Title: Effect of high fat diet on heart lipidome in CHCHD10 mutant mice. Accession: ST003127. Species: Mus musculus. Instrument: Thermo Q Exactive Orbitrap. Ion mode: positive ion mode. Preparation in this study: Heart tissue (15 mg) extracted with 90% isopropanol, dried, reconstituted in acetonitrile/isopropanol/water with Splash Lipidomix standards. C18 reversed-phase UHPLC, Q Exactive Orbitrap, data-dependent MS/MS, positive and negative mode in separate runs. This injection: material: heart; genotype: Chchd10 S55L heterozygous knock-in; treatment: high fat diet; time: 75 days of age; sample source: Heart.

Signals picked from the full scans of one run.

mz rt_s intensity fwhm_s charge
910.6004 1255 2.4e5 12 -
831.6052 1255 2.4e5 8 -
648.6325 1255 1.9e5 5 -
632.5944 1255 1.9e5 8 -
894.6275 1256 1.9e6 14 1
778.5720 1256 1.8e6 11 1
864.6456 1256 6.1e5 24 1
774.5414 1256 2.5e5 15 -
290.2686 1256 2.4e5 12 -
728.6014 1256 2.3e5 32 1
568.5664 1257 9.5e5 10 1
590.5472 1257 2.9e5 8 1
776.6395 1257 2.6e5 12 -
827.5729 1257 2.6e5 10 -
686.4395 1257 2.0e5 21 -
567.5544 1257 1.9e5 13 -
800.5535 1258 4.2e5 10 -
996.3104 1258 3.8e5 10 1
742.6175 1258 3.7e5 14 1
712.5838 1259 8.1e5 8 1
738.6238 1259 5.7e5 13 1
717.5402 1259 4.4e5 8 1
654.5536 1259 4.4e5 10 -
771.6371 1259 2.3e5 10 -
832.6215 1259 2.3e5 8 -
733.5587 1259 2.1e5 15 -
635.5425 1259 2.0e5 13 -
631.4692 1259 2.0e5 19 -
999.3077 1259 2.0e5 8 -
649.5163 1261 2.9e6 10 1
644.5609 1261 2.4e6 13 1
675.5322 1261 7.8e5 11 1
670.5765 1261 7.7e5 10 1
341.3046 1261 6.9e5 12 1
669.5440 1261 6.9e5 10 1
627.5356 1262 3.2e6 10 1
707.5004 1262 2.9e6 10 1
902.6989 1262 8.3e5 11 1
665.4902 1262 8.0e5 12 1
850.6320 1262 4.2e5 12 -
311.2368 1262 2.4e5 8 -
667.5266 1263 3.8e6 10 1
562.5558 1263 2.5e6 8 1
580.5660 1263 2.2e6 8 1
602.5477 1263 1.8e6 10 1
806.6047 1263 1.8e6 10 1
683.5009 1263 1.1e6 11 1
650.5713 1263 7.8e5 10 1
756.6341 1263 7.5e5 17 1
629.5117 1263 7.5e5 11 1
828.6483 1263 7.2e5 11 1
818.5635 1263 4.6e5 11 1
655.5269 1263 4.2e5 10 1
685.4354 1263 3.4e5 26 -
879.7023 1263 3.1e5 11 -
600.5200 1263 2.9e5 12 -
759.1504 1263 2.6e5 6 -
389.3047 1263 2.4e5 6 -
822.5975 1263 2.2e5 6 -
774.6001 1264 4.6e6 10 1
693.5416 1264 4.5e6 10 1
796.5826 1264 1.6e6 11 1
758.6043 1264 1.4e6 10 1
709.5167 1264 1.3e6 11 1
624.5558 1264 1.0e6 10 1
782.6495 1264 7.6e5 16 1
800.6162 1264 6.0e5 12 -
828.5878 1264 5.6e5 11 1
671.5572 1264 5.6e5 8 1
716.6192 1264 2.9e5 10 -
785.2319 1264 2.8e5 6 1
645.4861 1264 2.4e5 13 -
850.5690 1264 2.0e5 6 -
748.5847 1265 3.4e6 8 1
770.5663 1265 1.0e6 11 1
612.5918 1265 9.0e5 13 1
632.5979 1265 2.8e5 20 -
909.7093 1265 2.6e5 13 1
664.6222 1265 2.1e5 8 -
638.6555 1267 2.5e6 10 1
610.6260 1267 1.4e6 10 1
609.6042 1267 1.1e6 10 1
603.5227 1267 1.0e6 10 1
623.6194 1267 1.0e6 11 -
1152.1075 1267 6.9e5 7 1
634.5743 1267 5.5e5 10 1
553.3895 1267 5.5e5 86 -
982.7152 1267 2.5e5 8 1
856.6764 1267 2.2e5 7 -
769.4226 1267 2.1e5 6 -
654.5800 1267 2.1e5 12 -
720.6718 1267 2.0e5 10 -
816.7015 1268 4.1e6 11 1
624.6419 1268 1.5e6 10 1
1130.1258 1268 9.3e5 7 1
824.6161 1268 9.1e5 10 -
838.6810 1268 7.7e5 14 -
626.5356 1268 6.6e5 8 -
1158.7850 1268 5.9e5 8 1
876.6836 1268 5.5e5 10 1
